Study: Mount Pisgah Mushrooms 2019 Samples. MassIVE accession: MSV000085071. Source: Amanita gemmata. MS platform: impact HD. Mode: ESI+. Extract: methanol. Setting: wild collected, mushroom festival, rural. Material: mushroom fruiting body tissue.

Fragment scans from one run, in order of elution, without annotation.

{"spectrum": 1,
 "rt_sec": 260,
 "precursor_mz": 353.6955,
 "mz_values": [84.0121,109.9958,110.0432,127.0068,128.0084,138.0191,156.0539,165.0432,185.0778,186.0842,285.6909,286.1942,308.6942,351.2053],
 "intensity_values": [0.272,0.282,1.000,0.350,0.596,0.341,0.859,0.202,0.484,0.330,0.793,0.248,0.217,0.357]}

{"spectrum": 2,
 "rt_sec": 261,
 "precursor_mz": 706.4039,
 "mz_values": [110.0430,156.0541,185.0795,186.0859,315.1810,520.3391,522.3536,523.3555,607.3526,660.4011,662.4130,691.4665,704.3902,706.4039],
 "intensity_values": [0.073,0.327,0.057,0.066,0.069,0.034,0.187,0.064,0.034,0.042,0.078,0.042,0.200,1.000]}

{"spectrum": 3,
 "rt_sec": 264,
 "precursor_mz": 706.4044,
 "mz_values": [110.0431,156.0537,157.0553,355.2350,371.2033,389.2139,507.3867,522.3523,523.3538,660.3989,662.4124,663.4138,704.3874,706.4036],
 "intensity_values": [0.076,0.522,0.037,0.026,0.037,0.092,0.028,0.234,0.077,0.031,0.101,0.037,0.088,1.000]}

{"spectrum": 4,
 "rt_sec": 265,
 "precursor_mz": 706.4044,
 "mz_values": [110.0432,156.0540,157.0569,398.2358,476.3456,507.3863,520.3362,522.3513,523.3552,660.3961,662.4117,663.4160,704.3898,706.4043],
 "intensity_values": [0.097,0.514,0.037,0.038,0.035,0.041,0.049,0.266,0.091,0.027,0.099,0.055,0.132,1.000]}

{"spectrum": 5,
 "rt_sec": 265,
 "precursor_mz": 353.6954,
 "mz_values": [82.0339,108.0167,110.0430,120.0178,126.0287,139.0253,156.0544,165.0442,285.1843,307.6878,308.1903,317.1664,330.6933,335.1787],
 "intensity_values": [0.115,0.154,1.000,0.228,0.173,0.120,0.750,0.370,0.189,0.877,0.314,0.119,0.219,0.301]}

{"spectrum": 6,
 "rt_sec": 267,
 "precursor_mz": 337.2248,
 "mz_values": [84.0128,93.0391,97.9937,110.0436,125.9991,127.0071,128.0077,185.0772,186.0854,278.2302,296.2463,335.1750,335.2092,337.2245],
 "intensity_values": [0.642,0.161,0.184,0.278,0.185,0.724,0.220,0.308,0.293,0.170,0.387,0.207,1.000,0.617]}

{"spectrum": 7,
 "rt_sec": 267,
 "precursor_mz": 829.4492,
 "mz_values": [185.0357,192.0461,195.0568,210.0575,225.0701,228.0684,259.0781,367.2366,436.2621,463.3124,483.3018,487.3140,533.3196,534.3237],
 "intensity_values": [0.260,0.316,0.165,0.165,0.238,0.195,0.352,0.132,0.133,0.228,0.151,0.303,1.000,0.336]}

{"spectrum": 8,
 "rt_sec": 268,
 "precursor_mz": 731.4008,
 "mz_values": [110.0437,156.0539,417.2664,476.3452,477.3485,478.3582,522.3520,523.3553,524.3591,575.3780,685.3929,686.3971,687.4064,731.4001],
 "intensity_values": [0.039,0.113,0.022,0.037,0.015,0.014,0.229,0.078,0.012,0.014,0.076,0.030,0.021,1.000]}

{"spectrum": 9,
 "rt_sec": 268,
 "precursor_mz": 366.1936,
 "mz_values": [110.0434,113.0066,137.9939,139.0246,151.0262,156.0536,157.0560,185.0777,195.0208,208.0162,209.0250,210.0328,300.6791,366.1951],
 "intensity_values": [1.000,0.557,0.100,0.081,0.198,0.662,0.081,0.120,0.108,0.086,0.259,0.136,0.106,0.125]}

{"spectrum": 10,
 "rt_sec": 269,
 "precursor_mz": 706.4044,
 "mz_values": [110.0432,156.0539,157.0568,184.0544,185.0376,335.2093,487.3147,522.3530,523.3525,533.3211,660.3958,662.4052,704.3874,706.4038],
 "intensity_values": [0.061,0.310,0.035,0.046,0.034,0.038,0.075,0.129,0.036,0.104,0.052,0.053,0.098,1.000]}

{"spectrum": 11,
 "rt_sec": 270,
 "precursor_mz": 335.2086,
 "mz_values": [84.0131,97.9946,110.0420,115.0235,124.0126,127.0060,138.0200,139.0257,165.0430,185.0786,186.0846,207.0802,211.0537,335.2084],
 "intensity_values": [0.444,0.208,0.062,0.191,0.079,0.094,0.071,0.115,0.163,0.103,0.064,0.063,0.077,1.000]}

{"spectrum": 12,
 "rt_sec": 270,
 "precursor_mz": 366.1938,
 "mz_values": [84.0128,110.0430,113.0066,128.0084,139.0253,151.0270,156.0537,167.0465,185.0782,195.0209,209.0236,210.0314,322.2125,349.2681],
 "intensity_values": [0.188,1.000,0.618,0.193,0.147,0.185,0.776,0.148,0.411,0.152,0.246,0.152,0.119,0.117]}

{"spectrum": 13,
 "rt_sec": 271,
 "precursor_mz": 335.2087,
 "mz_values": [84.0132,97.9940,115.0235,124.0127,138.0196,139.0256,165.0436,166.0298,185.0366,191.0253,211.0535,235.0546,281.0651,335.2097],
 "intensity_values": [1.000,0.099,0.101,0.105,0.079,0.181,0.283,0.069,0.068,0.085,0.185,0.099,0.091,0.637]}

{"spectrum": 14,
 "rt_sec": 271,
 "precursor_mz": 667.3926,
 "mz_values": [185.0356,211.0534,281.0630,291.2557,349.2647,403.2782,428.2744,446.2850,463.3119,487.3133,488.3162,515.3081,533.3195,534.3232],
 "intensity_values": [0.385,0.068,0.072,0.132,0.145,0.122,0.097,0.105,0.182,0.544,0.178,0.129,1.000,0.338]}

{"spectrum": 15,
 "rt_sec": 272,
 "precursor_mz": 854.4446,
 "mz_values": [192.0458,195.0571,210.0326,210.0546,225.0706,228.0699,259.0776,261.0935,437.1880,438.1909,446.2855,463.3133,558.3156,559.3195],
 "intensity_values": [0.183,0.123,0.201,0.081,0.092,0.093,0.183,0.107,1.000,0.296,0.119,0.150,0.957,0.301]}

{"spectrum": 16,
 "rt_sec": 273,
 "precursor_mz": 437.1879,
 "mz_values": [84.0131,110.0431,119.0592,125.9979,127.0063,184.0677,185.0774,186.0857,230.0789,268.2493,298.1109,303.1083,319.2127,437.1878],
 "intensity_values": [0.049,0.013,0.017,0.010,0.021,0.012,0.055,0.031,0.012,0.013,0.010,0.028,0.042,1.000]}

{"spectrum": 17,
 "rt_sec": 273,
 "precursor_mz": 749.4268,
 "mz_values": [156.0537,335.2090,337.2247,436.2613,437.1877,437.2643,438.1914,439.1927,749.4369],
 "intensity_values": [0.015,0.029,0.053,0.148,1.000,0.026,0.282,0.040,0.014]}

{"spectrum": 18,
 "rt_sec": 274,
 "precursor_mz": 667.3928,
 "mz_values": [185.0352,291.2562,337.2634,338.2673,349.2640,403.2773,428.2726,446.2856,463.3123,487.3128,488.3183,515.3099,533.3193,534.3214],
 "intensity_values": [0.357,0.145,0.101,0.186,0.240,0.096,0.116,0.147,0.124,0.505,0.167,0.166,1.000,0.363]}

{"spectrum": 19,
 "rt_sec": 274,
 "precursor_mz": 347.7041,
 "mz_values": [84.0130,108.0162,110.0435,125.9986,127.0066,128.0109,129.0225,136.0618,151.0091,154.0269,185.0781,186.0838,230.0786,320.2841],
 "intensity_values": [1.000,0.075,0.144,0.082,0.422,0.095,0.159,0.128,0.101,0.063,0.252,0.118,0.058,0.233]}

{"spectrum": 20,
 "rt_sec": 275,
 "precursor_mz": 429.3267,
 "mz_values": [84.0133,93.0399,95.0568,98.0314,99.0146,121.0741,138.1028,139.0867,140.1189,166.1012,184.1135,185.0780,186.0847,298.2607],
 "intensity_values": [0.189,0.236,0.135,0.219,0.139,0.300,1.000,0.322,0.197,0.453,0.373,0.170,0.185,0.193]}

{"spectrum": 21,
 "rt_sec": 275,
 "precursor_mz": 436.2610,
 "mz_values": [84.0140,99.0150,105.0410,119.0577,122.0701,125.9973,127.0065,128.0096,140.0100,184.0675,185.0778,186.0850,319.2119,436.2610],
 "intensity_values": [0.160,0.074,0.189,0.075,0.088,0.072,0.176,0.101,0.132,0.087,0.432,0.178,0.161,1.000]}

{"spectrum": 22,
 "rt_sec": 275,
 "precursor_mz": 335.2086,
 "mz_values": [84.0130,97.9934,113.0081,115.0227,120.0171,125.9980,127.0077,139.0253,165.0431,185.0780,191.0265,211.0540,240.1081,335.2090],
 "intensity_values": [0.481,0.182,0.082,0.196,0.067,0.151,0.096,0.099,0.116,0.213,0.068,0.071,0.220,1.000]}

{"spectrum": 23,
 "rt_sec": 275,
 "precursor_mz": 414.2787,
 "mz_values": [84.0132,95.0557,110.0419,110.0688,119.0591,125.9977,127.0079,128.0087,174.0923,183.1173,185.0777,186.0843,229.0698,251.2218],
 "intensity_values": [0.486,0.271,0.333,0.417,1.000,0.284,0.566,0.325,0.324,0.765,0.890,0.655,0.303,0.233]}

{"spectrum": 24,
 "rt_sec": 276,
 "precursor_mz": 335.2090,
 "mz_values": [84.0128,94.0343,97.9944,113.0067,115.0230,125.9986,127.0071,139.0257,165.0437,170.0528,185.0774,211.0517,240.1076,335.2086],
 "intensity_values": [0.586,0.065,0.069,0.057,0.066,0.063,0.063,0.123,0.174,0.070,0.157,0.073,0.115,1.000]}

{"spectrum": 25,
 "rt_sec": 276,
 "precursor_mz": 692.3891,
 "mz_values": [113.0065,156.0540,210.0329,291.2565,428.2742,446.2849,447.2881,463.3128,464.3158,540.3047,558.3159,559.3193,560.3224,690.4084],
 "intensity_values": [0.073,0.063,0.386,0.070,0.099,0.174,0.058,0.168,0.057,0.073,1.000,0.381,0.077,0.126]}

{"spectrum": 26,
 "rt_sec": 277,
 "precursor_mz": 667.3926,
 "mz_values": [185.0354,291.2565,335.2097,349.2644,351.1789,352.1826,353.1947,357.1926,369.1866,487.3127,488.3162,515.3087,533.3193,534.3232],
 "intensity_values": [0.410,0.185,0.214,0.264,0.206,0.181,0.203,0.390,0.204,0.632,0.203,0.196,1.000,0.325]}

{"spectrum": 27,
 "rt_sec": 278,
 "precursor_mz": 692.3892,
 "mz_values": [113.0069,156.0539,210.0325,291.2564,320.0770,428.2740,446.2853,447.2871,463.3119,540.3051,558.3155,559.3186,560.3215,690.4090],
 "intensity_values": [0.073,0.061,0.364,0.065,0.058,0.105,0.175,0.056,0.152,0.067,1.000,0.353,0.073,0.220]}

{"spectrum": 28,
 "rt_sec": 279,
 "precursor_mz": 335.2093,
 "mz_values": [84.0130,95.0554,97.9947,110.0425,125.9985,127.0061,137.0102,138.0161,165.0446,170.0526,185.0773,240.1083,265.0699,335.2092],
 "intensity_values": [0.360,0.035,0.036,0.076,0.052,0.063,0.054,0.036,0.064,0.051,0.105,0.061,0.078,1.000]}

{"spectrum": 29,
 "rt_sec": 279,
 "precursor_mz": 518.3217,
 "mz_values": [86.0651,95.0558,104.0784,124.9739,184.0533,185.0565,258.0957,335.2480,337.2638,338.2679,350.2598,500.3102,501.3154,518.3214],
 "intensity_values": [0.049,0.020,0.243,0.061,1.000,0.068,0.024,0.019,0.328,0.030,0.014,0.039,0.014,0.132]}

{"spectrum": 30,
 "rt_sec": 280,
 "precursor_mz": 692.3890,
 "mz_values": [113.0071,210.0327,291.2563,349.2649,367.2872,428.2742,446.2857,447.2893,463.3123,540.3069,558.3162,559.3204,560.3203,690.4095],
 "intensity_values": [0.067,0.440,0.095,0.070,0.058,0.099,0.204,0.056,0.139,0.078,1.000,0.372,0.064,0.111]}
